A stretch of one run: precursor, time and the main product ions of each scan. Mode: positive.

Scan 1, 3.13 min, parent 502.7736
```
299.173, 25.6
213.160, 26.8
187.107, 100.0
185.163, 48.8
157.132, 31.8
118.083, 21.4
101.067, 40.8
86.092, 57.4
84.040, 21.3
70.060, 21.7
```

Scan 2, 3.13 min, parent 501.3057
```
299.172, 23.5
213.159, 30.5
187.107, 100.0
185.163, 38.2
157.131, 29.5
129.099, 18.5
101.067, 33.3
86.091, 47.8
84.039, 22.6
70.060, 21.0
```

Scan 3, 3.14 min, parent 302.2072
```
197.101, 13.4
157.132, 43.6
143.116, 41.0
136.073, 11.1
129.100, 22.5
120.078, 22.6
110.067, 21.2
86.092, 100.0
84.075, 12.2
72.076, 24.0
```

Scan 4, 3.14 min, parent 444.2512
```
216.094, 15.9
215.135, 30.7
159.077, 14.9
136.072, 31.2
129.099, 62.9
110.068, 38.8
86.092, 100.0
84.076, 22.6
72.076, 21.5
70.060, 13.0
```

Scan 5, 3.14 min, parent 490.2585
```
245.186, 60.8
243.134, 34.9
136.073, 36.3
129.099, 74.2
110.067, 29.6
102.049, 25.8
86.091, 100.0
84.077, 32.3
84.039, 27.5
70.059, 26.3
```

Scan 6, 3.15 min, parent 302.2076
```
253.165, 10.7
157.132, 34.3
143.116, 29.5
136.073, 10.2
129.099, 15.8
120.076, 10.8
110.067, 12.8
86.092, 100.0
84.076, 9.9
72.076, 26.4
```

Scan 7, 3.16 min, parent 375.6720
```
260.195, 17.2
240.136, 21.9
185.053, 22.9
129.099, 100.0
120.077, 16.6
110.068, 27.2
104.048, 25.6
86.092, 46.5
84.075, 39.9
84.040, 18.0
```

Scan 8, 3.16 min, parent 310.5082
```
147.110, 12.4
130.083, 15.3
129.099, 53.6
120.077, 100.0
110.067, 20.6
103.052, 9.7
86.092, 28.0
84.076, 46.6
84.039, 12.6
70.059, 39.9
```

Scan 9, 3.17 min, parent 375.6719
```
240.135, 31.3
185.055, 35.3
129.099, 100.0
120.077, 23.1
110.068, 25.0
104.050, 17.2
88.036, 28.8
86.091, 54.1
84.076, 57.6
84.040, 31.5
```

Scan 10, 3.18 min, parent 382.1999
```
201.122, 11.8
182.079, 10.1
173.127, 100.0
165.053, 12.7
136.073, 30.2
129.100, 18.5
120.077, 8.9
110.067, 9.6
86.092, 50.9
84.076, 14.1
```

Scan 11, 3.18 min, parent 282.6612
```
269.123, 9.6
175.119, 16.4
129.099, 12.1
121.080, 12.0
120.078, 100.0
110.067, 18.0
103.050, 19.3
86.091, 17.7
84.076, 10.6
70.060, 15.4
```

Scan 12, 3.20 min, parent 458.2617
```
216.140, 10.9
215.138, 100.0
145.059, 5.4
136.074, 5.6
129.099, 11.5
110.067, 4.9
86.091, 13.3
84.077, 5.1
72.076, 11.5
70.059, 24.2
```

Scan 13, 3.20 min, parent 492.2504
```
243.134, 44.7
242.151, 55.9
230.114, 96.5
197.127, 47.2
157.133, 34.2
129.099, 60.1
119.077, 68.4
110.067, 79.1
86.092, 100.0
84.039, 35.2
```

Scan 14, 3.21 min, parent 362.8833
```
227.104, 17.1
199.107, 14.8
141.101, 14.8
136.072, 17.6
129.099, 41.4
120.078, 46.0
110.067, 42.7
86.092, 100.0
84.076, 29.0
70.060, 34.0
```

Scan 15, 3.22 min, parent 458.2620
```
216.142, 12.8
215.138, 100.0
145.056, 6.2
129.099, 10.6
110.069, 4.2
86.092, 12.3
84.076, 5.6
84.040, 6.1
72.075, 8.5
70.060, 25.5
```

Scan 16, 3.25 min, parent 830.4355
```
528.278, 20.2
429.211, 92.3
412.181, 14.1
402.236, 15.3
384.187, 21.9
331.145, 16.8
330.141, 100.0
229.121, 14.4
228.131, 18.0
101.066, 36.5
```

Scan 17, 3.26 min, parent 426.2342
```
203.100, 29.3
201.122, 43.4
136.072, 36.9
129.100, 47.7
120.079, 27.6
116.068, 24.2
110.068, 34.4
86.092, 100.0
84.075, 32.9
70.060, 25.0
```

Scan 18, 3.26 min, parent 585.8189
```
242.151, 18.6
215.139, 100.0
201.122, 22.0
171.111, 30.4
132.100, 17.1
129.099, 47.6
110.068, 18.7
86.091, 40.4
84.076, 21.7
70.060, 27.9
```

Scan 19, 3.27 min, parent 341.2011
```
281.126, 88.7
263.117, 27.2
209.100, 25.7
136.074, 22.7
129.099, 56.1
124.084, 95.0
120.078, 23.6
110.067, 26.5
86.092, 100.0
84.077, 22.5
```

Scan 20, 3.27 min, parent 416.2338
```
202.082, 25.6
187.144, 22.0
186.124, 20.5
157.131, 27.5
129.099, 100.0
118.084, 28.7
110.068, 49.4
86.092, 91.8
84.076, 59.2
72.075, 31.2
```

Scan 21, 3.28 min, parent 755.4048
```
755.404, 23.8
526.301, 23.1
413.215, 29.3
385.222, 32.4
343.200, 45.5
325.150, 33.2
314.144, 27.8
230.114, 100.0
214.118, 31.7
200.103, 22.6
```

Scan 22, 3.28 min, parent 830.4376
```
601.287, 19.1
528.276, 19.3
486.269, 25.7
429.208, 48.0
330.143, 100.0
313.115, 17.8
219.105, 20.0
186.125, 20.8
129.101, 23.6
101.068, 29.6
```

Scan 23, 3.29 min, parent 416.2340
```
187.142, 37.9
186.123, 21.4
143.114, 13.9
129.099, 73.7
118.083, 17.0
115.047, 16.0
110.067, 28.9
86.091, 100.0
84.076, 38.3
72.075, 24.0
```

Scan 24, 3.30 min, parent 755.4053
```
526.301, 30.8
498.305, 26.1
413.213, 44.4
385.220, 26.4
368.197, 20.5
343.196, 30.9
327.203, 20.4
314.147, 21.9
297.158, 23.3
230.112, 100.0
```

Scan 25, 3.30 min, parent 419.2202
```
260.138, 18.6
187.142, 100.0
172.070, 19.3
142.121, 17.5
129.100, 43.6
120.076, 28.4
110.068, 16.4
101.067, 16.5
86.092, 71.7
84.077, 17.7
```

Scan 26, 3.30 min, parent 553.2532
```
293.116, 18.5
265.118, 37.5
243.134, 31.5
230.112, 13.9
215.137, 18.8
197.127, 25.8
136.073, 100.0
132.098, 16.1
129.100, 20.7
86.091, 35.6
```

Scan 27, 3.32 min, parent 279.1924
```
214.129, 23.1
204.043, 37.0
197.102, 70.4
186.033, 29.4
156.010, 36.6
140.079, 23.4
124.084, 65.1
120.078, 21.0
108.041, 49.3
86.092, 100.0
```

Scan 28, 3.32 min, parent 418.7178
```
187.143, 100.0
172.070, 18.3
143.115, 27.7
129.099, 33.1
120.078, 21.5
110.066, 20.0
101.067, 27.8
86.092, 72.0
84.076, 15.3
74.055, 16.7
```

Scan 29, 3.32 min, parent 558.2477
```
230.113, 42.2
215.137, 100.0
203.120, 91.7
171.112, 41.3
158.099, 44.0
136.073, 40.7
129.099, 49.2
110.068, 32.6
104.050, 36.2
86.091, 62.4
```

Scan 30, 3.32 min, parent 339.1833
```
186.122, 24.4
175.117, 54.9
159.089, 30.0
129.099, 100.0
120.077, 24.5
110.066, 17.3
86.093, 29.7
85.035, 16.7
84.076, 49.8
70.061, 28.8
```

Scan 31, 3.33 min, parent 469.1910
```
258.147, 13.0
159.110, 24.9
159.089, 13.0
136.073, 100.0
130.063, 21.5
129.099, 43.7
120.078, 67.0
110.067, 15.4
86.091, 43.0
84.077, 29.6
```

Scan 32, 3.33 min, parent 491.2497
```
263.138, 42.2
259.092, 37.8
231.097, 62.4
215.140, 31.2
136.073, 64.1
129.098, 73.5
120.078, 45.4
110.067, 43.6
86.092, 100.0
84.076, 46.7
```

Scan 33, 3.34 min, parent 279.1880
```
204.043, 12.3
197.101, 10.1
186.032, 12.9
156.009, 15.3
124.083, 19.5
121.081, 10.6
120.077, 100.0
108.040, 13.8
103.050, 7.2
86.092, 15.3
```

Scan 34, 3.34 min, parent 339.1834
```
175.117, 35.3
159.089, 19.5
145.058, 14.7
129.099, 100.0
121.080, 18.6
120.078, 27.8
110.067, 19.0
86.092, 37.2
84.076, 26.2
70.060, 24.5
```

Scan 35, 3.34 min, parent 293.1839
```
244.165, 33.4
201.123, 14.4
197.163, 11.4
136.072, 11.6
130.083, 11.0
129.098, 77.8
120.078, 33.8
110.068, 15.7
86.092, 58.9
84.076, 100.0
```

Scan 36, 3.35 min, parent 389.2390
```
201.122, 38.8
173.126, 100.0
136.072, 23.8
129.100, 48.6
120.077, 33.6
118.084, 21.3
110.066, 28.8
86.092, 61.9
84.076, 16.7
70.060, 19.8
```

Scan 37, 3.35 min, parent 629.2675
```
399.199, 21.0
285.155, 24.5
229.154, 100.0
228.131, 22.6
173.090, 21.1
136.075, 36.3
129.099, 20.3
120.078, 18.1
86.091, 31.1
70.061, 20.2
```

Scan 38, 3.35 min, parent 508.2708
```
361.194, 14.3
251.151, 50.0
242.150, 17.4
223.155, 80.0
201.122, 14.7
178.133, 21.4
136.074, 13.8
120.078, 19.4
110.068, 100.0
86.092, 15.9
```

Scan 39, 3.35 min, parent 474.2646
```
215.140, 21.9
201.123, 33.3
187.143, 22.6
157.131, 38.8
129.099, 100.0
120.078, 34.7
110.065, 35.8
102.050, 32.0
86.092, 81.1
84.076, 47.0
```

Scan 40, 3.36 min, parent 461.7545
```
314.675, 25.7
253.165, 27.0
215.138, 26.4
201.122, 100.0
165.053, 36.7
136.073, 71.4
129.098, 29.5
110.067, 49.3
86.092, 83.7
84.076, 28.9
```

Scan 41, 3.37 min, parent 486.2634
```
231.099, 51.4
203.102, 59.3
183.148, 49.9
140.068, 36.5
129.099, 100.0
102.051, 43.2
86.092, 83.5
84.076, 49.4
84.039, 34.5
70.060, 72.0
```

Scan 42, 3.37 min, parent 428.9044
```
381.226, 27.4
215.139, 22.7
136.073, 39.6
129.099, 100.0
124.084, 51.0
120.078, 23.4
110.067, 48.3
86.091, 43.0
84.076, 58.5
70.060, 48.4
```

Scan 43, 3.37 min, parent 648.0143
```
325.188, 27.7
231.097, 67.4
211.143, 25.5
203.101, 100.0
183.149, 29.4
169.095, 17.6
140.068, 17.9
129.099, 24.8
86.093, 28.0
70.060, 16.8
```

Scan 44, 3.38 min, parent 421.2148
```
288.208, 14.4
278.113, 12.1
175.116, 14.0
173.127, 16.9
136.073, 96.0
129.100, 27.3
120.078, 100.0
110.068, 25.2
86.092, 38.2
84.076, 14.5
```

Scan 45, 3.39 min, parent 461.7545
```
357.219, 25.8
229.118, 33.1
201.123, 100.0
182.080, 25.6
165.053, 29.6
136.074, 71.5
129.099, 27.9
120.077, 22.2
110.067, 33.3
86.092, 81.7
```

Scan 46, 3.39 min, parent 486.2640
```
203.101, 72.9
183.148, 41.9
140.069, 51.9
129.100, 100.0
110.067, 49.4
102.050, 36.1
86.092, 70.8
84.076, 54.9
84.040, 45.4
70.060, 58.8
```

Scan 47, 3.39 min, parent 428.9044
```
247.143, 12.9
209.101, 17.9
136.074, 40.1
133.058, 34.7
129.099, 100.0
124.083, 41.6
110.068, 29.4
86.092, 26.1
84.076, 40.4
70.060, 23.1
```

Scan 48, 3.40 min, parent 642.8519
```
548.284, 27.0
247.145, 20.3
215.138, 19.4
203.102, 42.2
136.073, 40.5
133.058, 23.1
129.099, 100.0
124.083, 32.3
110.068, 19.4
84.077, 50.9
```

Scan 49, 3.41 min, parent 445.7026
```
324.147, 31.8
275.125, 28.3
173.126, 32.4
170.059, 34.3
159.089, 100.0
136.073, 49.3
129.099, 34.4
120.077, 99.9
110.067, 83.3
86.092, 45.8
```

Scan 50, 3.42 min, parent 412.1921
```
267.116, 41.0
251.103, 23.3
222.094, 25.5
146.057, 13.0
137.077, 10.8
136.073, 100.0
129.099, 8.8
110.067, 12.0
104.048, 19.2
86.092, 11.7
```

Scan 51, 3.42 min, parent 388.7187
```
189.121, 27.0
175.088, 61.4
136.073, 26.2
132.100, 21.9
129.098, 52.1
127.084, 100.0
110.067, 28.3
104.048, 27.7
86.092, 51.5
84.075, 26.6
```

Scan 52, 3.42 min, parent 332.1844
```
232.139, 19.4
201.121, 18.9
173.130, 18.4
136.073, 100.0
129.099, 31.4
120.078, 33.5
110.067, 14.6
86.091, 48.7
84.075, 21.4
70.060, 21.4
```

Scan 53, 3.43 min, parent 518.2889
```
201.085, 50.0
173.125, 29.9
173.091, 88.9
136.073, 41.7
129.099, 100.0
110.066, 45.5
102.050, 63.4
86.092, 74.1
84.076, 28.6
84.039, 34.4
```

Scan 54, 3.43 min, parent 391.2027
```
203.084, 11.2
189.121, 17.0
175.088, 61.5
143.115, 31.1
132.099, 16.7
129.100, 13.6
127.083, 100.0
120.077, 18.8
104.048, 25.9
86.092, 19.1
```

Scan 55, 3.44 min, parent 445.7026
```
235.107, 30.6
170.059, 32.3
159.090, 61.5
136.072, 31.1
129.099, 37.1
120.078, 100.0
110.067, 81.7
86.092, 95.5
84.076, 38.2
70.061, 23.9
```

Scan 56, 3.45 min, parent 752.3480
```
293.115, 37.1
265.119, 20.3
259.093, 23.4
243.133, 27.1
231.097, 18.5
200.101, 100.0
183.074, 19.7
136.072, 26.4
129.098, 19.3
86.092, 23.7
```

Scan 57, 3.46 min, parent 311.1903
```
235.118, 70.6
209.103, 29.6
207.124, 26.9
181.107, 25.1
166.059, 34.9
162.101, 18.3
157.131, 33.7
110.068, 100.0
86.092, 62.5
70.061, 8.3
```

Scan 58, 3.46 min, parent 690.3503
```
506.229, 18.5
436.195, 20.1
435.192, 100.0
286.141, 17.9
268.129, 27.9
251.106, 31.8
185.127, 31.0
185.090, 24.6
157.131, 20.3
157.095, 13.4
```

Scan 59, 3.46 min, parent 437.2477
```
265.159, 10.9
235.119, 15.6
221.126, 11.3
145.093, 7.6
129.100, 22.4
120.077, 100.0
110.067, 29.0
86.091, 8.4
84.076, 12.3
70.060, 7.7
```

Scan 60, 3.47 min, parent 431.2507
```
229.153, 21.3
215.139, 100.0
187.143, 44.6
157.132, 27.4
132.100, 18.7
129.101, 23.7
120.078, 19.9
110.067, 19.3
86.092, 47.0
70.060, 32.5
```

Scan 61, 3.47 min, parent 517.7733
```
201.124, 23.9
159.077, 24.2
136.073, 63.5
129.099, 54.0
120.077, 100.0
110.069, 24.0
102.052, 24.7
86.091, 70.0
84.075, 22.1
72.076, 21.1
```

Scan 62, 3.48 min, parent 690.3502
```
506.228, 21.5
436.194, 22.7
435.192, 100.0
268.129, 35.6
251.106, 41.3
185.127, 47.6
185.091, 35.8
157.131, 35.6
157.096, 21.5
70.060, 21.1
```

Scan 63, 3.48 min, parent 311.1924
```
235.119, 45.6
209.102, 23.3
207.122, 21.4
166.059, 30.1
162.100, 22.9
157.131, 24.7
136.073, 35.4
129.099, 74.3
110.068, 100.0
86.092, 59.1
```

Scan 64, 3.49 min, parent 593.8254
```
230.114, 29.2
229.118, 100.0
183.110, 47.9
129.099, 59.6
118.081, 32.4
102.052, 26.3
101.066, 27.6
86.092, 26.3
84.076, 56.2
84.039, 40.2
```

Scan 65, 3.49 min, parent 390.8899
```
281.126, 26.5
246.133, 22.4
136.073, 47.5
129.099, 92.2
124.084, 100.0
120.062, 33.4
102.051, 22.3
86.092, 24.1
84.076, 77.2
70.060, 26.0
```

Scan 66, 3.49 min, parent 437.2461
```
265.153, 18.5
221.129, 10.8
145.096, 12.0
129.100, 39.2
121.079, 15.4
120.078, 100.0
110.069, 17.2
86.092, 15.3
84.076, 13.4
70.061, 13.5
```

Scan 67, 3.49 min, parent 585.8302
```
548.285, 20.7
463.273, 13.2
281.127, 9.9
247.143, 21.1
136.073, 22.4
129.099, 100.0
124.084, 25.3
86.092, 19.5
84.076, 40.8
70.060, 13.4
```

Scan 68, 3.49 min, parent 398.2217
```
365.193, 12.9
337.199, 23.1
252.109, 42.2
224.113, 19.3
223.154, 11.1
195.086, 11.0
178.133, 11.2
167.091, 12.8
110.068, 100.0
86.092, 62.4
```

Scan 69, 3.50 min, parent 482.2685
```
203.103, 41.8
199.179, 31.6
136.074, 100.0
129.099, 63.3
127.083, 25.0
120.078, 65.1
110.068, 43.6
86.091, 96.3
84.076, 27.2
70.060, 34.2
```

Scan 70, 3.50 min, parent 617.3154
```
320.137, 51.9
259.093, 75.1
231.098, 64.9
229.117, 48.5
228.133, 60.7
171.111, 57.0
143.116, 42.4
129.099, 62.1
110.067, 46.3
86.092, 100.0
```

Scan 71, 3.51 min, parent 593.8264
```
483.330, 31.5
242.152, 33.7
229.117, 100.0
183.112, 62.5
129.099, 84.7
118.082, 40.3
101.067, 32.3
86.092, 65.7
84.077, 91.1
84.040, 67.8
```

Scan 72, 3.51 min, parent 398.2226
```
365.193, 16.1
337.201, 24.1
252.109, 49.6
224.113, 20.2
223.155, 10.7
195.085, 11.9
178.133, 11.0
167.090, 13.9
110.068, 100.0
86.092, 76.9
```

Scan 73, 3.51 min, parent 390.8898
```
281.123, 25.5
247.143, 22.5
136.073, 53.6
129.100, 100.0
124.083, 86.6
120.076, 22.2
120.063, 31.8
102.050, 28.4
86.092, 36.4
84.077, 81.0
```

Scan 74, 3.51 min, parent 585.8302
```
229.156, 21.7
201.122, 21.0
136.073, 36.9
129.099, 100.0
124.083, 32.0
120.078, 29.4
110.067, 26.5
86.092, 30.5
84.076, 50.0
70.059, 30.3
```

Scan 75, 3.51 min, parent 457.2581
```
231.098, 29.1
203.102, 44.6
199.180, 35.8
183.147, 49.6
129.098, 77.6
120.077, 33.4
86.092, 100.0
84.076, 42.7
84.039, 28.3
70.060, 32.0
```

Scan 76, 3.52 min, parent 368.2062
```
217.118, 42.5
201.087, 26.0
173.128, 63.6
170.058, 48.3
159.090, 51.6
129.099, 82.0
120.077, 100.0
110.069, 24.8
86.091, 61.5
84.076, 49.3
```

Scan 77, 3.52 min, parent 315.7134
```
285.191, 13.7
267.181, 14.2
186.121, 49.9
141.098, 12.8
129.099, 100.0
120.077, 34.9
110.066, 22.0
86.091, 77.2
84.075, 24.8
84.039, 12.3
```

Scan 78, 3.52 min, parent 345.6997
```
304.179, 13.2
287.150, 43.2
217.117, 18.7
187.143, 33.7
129.100, 30.5
120.078, 100.0
112.085, 16.7
86.093, 21.5
84.077, 19.1
70.060, 23.6
```

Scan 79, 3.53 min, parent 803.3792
```
668.288, 56.8
555.206, 79.5
415.256, 100.0
371.121, 53.3
327.205, 41.7
311.135, 78.1
245.077, 58.6
242.114, 64.6
224.102, 46.3
185.090, 52.0
```

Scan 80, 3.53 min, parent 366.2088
```
298.156, 36.5
217.116, 89.5
173.125, 100.0
170.059, 51.0
159.089, 78.6
129.099, 99.5
120.077, 50.0
86.092, 86.6
84.076, 52.3
70.060, 35.0
```

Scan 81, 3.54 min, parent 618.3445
```
240.136, 31.4
216.097, 35.3
215.138, 30.6
201.122, 38.0
171.111, 55.6
159.090, 62.6
143.115, 49.1
129.100, 52.5
120.078, 36.0
86.092, 100.0
```

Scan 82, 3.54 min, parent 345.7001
```
287.151, 18.2
188.149, 13.4
187.143, 100.0
143.116, 15.0
129.099, 21.5
120.078, 56.1
110.068, 19.4
86.092, 58.0
84.076, 13.2
70.060, 20.9
```

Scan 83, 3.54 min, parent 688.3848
```
474.257, 26.0
388.226, 23.5
387.225, 100.0
263.106, 21.1
252.136, 26.6
215.138, 35.7
199.107, 50.1
187.142, 39.0
185.090, 19.2
173.090, 25.0
```

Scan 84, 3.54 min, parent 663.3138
```
629.345, 36.9
628.343, 100.0
386.169, 21.4
368.158, 20.3
202.082, 19.8
185.091, 18.9
175.117, 36.9
155.079, 25.5
145.059, 26.1
136.072, 21.6
```

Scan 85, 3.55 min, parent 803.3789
```
668.289, 59.6
555.207, 66.5
424.220, 43.8
415.256, 100.0
371.121, 50.0
311.136, 82.1
245.076, 58.5
242.113, 56.2
224.102, 49.0
185.091, 55.2
```

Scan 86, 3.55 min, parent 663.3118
```
629.346, 30.3
628.343, 100.0
386.170, 19.8
368.156, 18.3
285.119, 12.8
202.081, 22.8
185.091, 13.2
175.117, 34.1
155.080, 19.2
145.058, 22.3
```

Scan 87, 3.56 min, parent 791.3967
```
506.228, 17.2
436.194, 16.2
435.192, 100.0
357.212, 12.4
286.176, 47.0
286.142, 13.1
268.129, 17.4
251.106, 20.0
185.091, 13.0
173.091, 26.4
```

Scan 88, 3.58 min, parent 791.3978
```
506.229, 15.4
436.195, 20.2
435.192, 100.0
357.215, 13.5
286.176, 49.3
286.141, 12.4
268.130, 16.9
251.105, 24.2
185.091, 13.9
173.090, 32.7
```

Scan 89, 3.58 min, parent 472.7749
```
229.154, 42.7
173.090, 22.4
136.073, 33.2
132.099, 38.4
129.099, 89.4
120.078, 23.1
86.092, 100.0
84.076, 49.0
72.075, 43.0
70.059, 28.0
```

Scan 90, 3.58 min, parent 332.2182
```
201.122, 14.0
174.131, 8.5
173.126, 100.0
132.100, 17.1
129.100, 7.0
128.104, 9.1
120.078, 15.1
110.070, 9.3
86.092, 71.8
84.077, 12.7
```

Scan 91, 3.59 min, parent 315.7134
```
228.134, 10.2
195.148, 9.0
188.068, 18.8
182.127, 8.5
173.127, 30.8
130.102, 10.2
129.100, 100.0
110.068, 8.9
86.092, 44.8
84.076, 36.1
```

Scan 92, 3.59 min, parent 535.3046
```
215.138, 30.1
200.140, 52.9
141.100, 32.0
136.074, 41.1
129.100, 100.0
120.077, 84.7
110.069, 44.1
102.050, 33.0
86.092, 88.6
84.076, 41.5
```

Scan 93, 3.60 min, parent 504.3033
```
288.156, 17.1
271.147, 8.0
270.145, 43.8
259.104, 9.4
201.122, 34.4
187.106, 22.5
174.130, 10.1
173.127, 100.0
159.110, 57.5
86.092, 26.9
```

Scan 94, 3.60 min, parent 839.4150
```
573.290, 75.2
545.293, 55.7
474.222, 100.0
456.213, 62.1
345.178, 65.8
317.180, 45.3
258.146, 45.5
246.107, 43.5
229.117, 62.5
201.122, 43.5
```

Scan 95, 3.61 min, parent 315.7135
```
228.133, 10.6
195.150, 16.7
173.126, 49.5
157.131, 29.0
132.100, 19.7
129.100, 100.0
120.076, 9.4
86.092, 96.0
84.076, 30.1
70.060, 10.0
```

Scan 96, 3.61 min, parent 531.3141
```
315.167, 12.5
297.157, 40.4
228.133, 43.2
201.141, 12.6
200.138, 100.0
187.106, 20.3
183.111, 19.2
159.110, 35.1
155.115, 15.0
86.092, 24.2
```

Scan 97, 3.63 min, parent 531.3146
```
297.157, 37.7
228.135, 38.2
201.139, 15.8
200.138, 100.0
187.107, 19.7
183.112, 16.2
159.110, 42.4
155.116, 26.0
141.100, 16.9
86.091, 37.8
```

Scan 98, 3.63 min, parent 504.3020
```
270.146, 44.8
202.081, 36.6
201.122, 34.7
187.106, 33.2
173.127, 100.0
159.111, 50.7
136.073, 56.4
129.100, 73.4
120.077, 42.9
86.092, 99.5
```

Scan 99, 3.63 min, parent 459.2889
```
311.171, 16.6
229.117, 19.4
217.081, 24.7
215.140, 19.3
189.086, 37.6
171.111, 31.0
143.116, 29.6
136.072, 20.8
129.099, 34.6
86.091, 100.0
```

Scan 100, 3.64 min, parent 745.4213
```
745.420, 100.0
658.388, 11.9
399.234, 7.6
253.166, 15.8
243.133, 13.5
215.139, 10.7
201.123, 11.2
183.147, 9.1
129.100, 10.1
86.093, 13.4
```

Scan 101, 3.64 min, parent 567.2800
```
243.135, 58.5
229.154, 100.0
223.107, 43.5
215.138, 68.1
166.085, 68.0
143.114, 37.0
136.073, 53.6
129.100, 45.2
120.078, 48.7
86.092, 73.3
```

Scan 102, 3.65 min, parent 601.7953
```
343.162, 23.0
215.140, 26.9
203.102, 100.0
201.121, 28.4
136.072, 38.1
129.100, 35.7
120.078, 33.8
110.067, 28.3
86.092, 57.9
70.061, 35.6
```

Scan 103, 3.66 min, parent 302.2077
```
171.110, 9.1
143.115, 58.8
132.099, 12.3
129.096, 4.8
120.078, 15.3
110.069, 7.7
87.094, 6.5
86.092, 100.0
84.076, 5.8
72.075, 4.3
```

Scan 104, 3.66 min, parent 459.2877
```
229.119, 24.2
217.081, 28.8
201.122, 25.9
189.086, 30.6
129.101, 31.0
120.077, 27.8
110.068, 38.2
102.051, 19.2
86.092, 100.0
84.040, 20.6
```

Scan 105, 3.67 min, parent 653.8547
```
594.290, 63.9
366.178, 43.5
246.181, 40.3
239.149, 32.5
237.135, 70.5
227.102, 34.1
209.139, 100.0
129.100, 59.8
110.067, 83.8
86.092, 33.1
```

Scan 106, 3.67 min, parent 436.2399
```
366.178, 36.9
348.167, 67.4
237.135, 48.9
209.139, 100.0
129.099, 65.2
120.078, 43.2
110.068, 97.2
86.092, 42.3
84.076, 27.7
70.060, 31.5
```

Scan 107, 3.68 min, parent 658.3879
```
658.389, 100.0
399.236, 25.5
253.165, 18.4
243.132, 9.7
237.134, 9.1
225.123, 9.8
209.141, 10.7
129.100, 11.3
110.067, 13.7
86.092, 20.3
```

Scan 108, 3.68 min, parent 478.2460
```
215.138, 29.6
201.122, 34.0
136.072, 67.5
129.100, 51.7
120.077, 45.5
110.068, 34.0
104.048, 32.6
86.092, 100.0
84.040, 32.0
70.060, 45.9
```

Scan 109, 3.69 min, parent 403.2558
```
187.143, 25.7
185.125, 50.1
159.077, 20.5
157.131, 73.1
143.116, 34.4
132.099, 21.1
129.099, 56.5
86.092, 100.0
84.076, 26.2
72.076, 24.1
```

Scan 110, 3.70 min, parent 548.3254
```
358.211, 15.7
325.188, 23.0
244.164, 23.0
231.098, 19.2
199.180, 31.8
159.089, 24.5
136.073, 100.0
129.099, 19.1
86.092, 59.1
84.077, 15.6
```

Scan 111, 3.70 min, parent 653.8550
```
594.291, 48.8
366.180, 39.7
240.134, 39.4
237.134, 54.2
209.139, 100.0
201.122, 63.2
136.074, 36.4
129.099, 62.5
110.067, 89.1
86.092, 70.2
```

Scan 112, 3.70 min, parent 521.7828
```
246.134, 26.6
202.127, 25.1
201.123, 76.9
188.069, 29.0
157.131, 38.8
136.073, 100.0
129.100, 46.5
124.085, 35.0
120.078, 28.1
86.092, 94.6
```

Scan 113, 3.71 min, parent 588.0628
```
237.133, 37.0
229.155, 78.3
209.140, 28.4
136.073, 37.3
129.099, 64.2
120.077, 39.6
110.067, 51.7
102.050, 30.0
86.092, 100.0
70.060, 39.8
```

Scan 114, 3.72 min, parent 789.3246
```
461.215, 74.7
444.191, 53.0
406.174, 100.0
347.136, 33.6
303.111, 53.9
253.118, 43.5
235.108, 52.3
207.112, 72.4
172.070, 46.4
136.073, 44.3
```

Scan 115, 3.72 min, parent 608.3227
```
234.109, 67.0
217.082, 34.9
173.128, 46.0
159.090, 100.0
147.075, 47.5
136.074, 35.3
130.047, 35.4
129.099, 42.3
110.067, 28.6
86.091, 33.3
```

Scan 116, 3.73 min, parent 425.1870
```
398.276, 14.6
285.192, 23.0
283.139, 20.0
267.181, 24.8
196.106, 16.2
186.122, 48.5
129.100, 100.0
120.077, 17.7
86.092, 36.1
84.076, 30.9
```

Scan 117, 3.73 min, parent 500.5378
```
386.169, 11.7
267.108, 11.0
231.096, 14.8
159.089, 11.1
129.098, 30.8
120.078, 100.0
113.067, 23.6
110.068, 48.4
104.049, 14.6
86.092, 43.0
```

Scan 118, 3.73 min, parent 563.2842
```
380.194, 39.4
281.124, 100.0
215.139, 34.4
185.091, 59.6
167.079, 75.2
157.096, 37.1
129.099, 54.7
120.076, 48.9
86.092, 73.5
70.059, 42.3
```

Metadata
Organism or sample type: Homo sapiens
Instrument: maXis
Preparation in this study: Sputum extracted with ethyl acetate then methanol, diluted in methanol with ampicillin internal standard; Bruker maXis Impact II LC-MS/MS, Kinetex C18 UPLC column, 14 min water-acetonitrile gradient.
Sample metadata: extract: ethyl acetate and methanol; method: Bruker maXis Impact II, C18 reversed-phase LC-MS/MS; clinical group: cystic fibrosis; material: sputum
Project: Longitudinal CF Sputum Samples
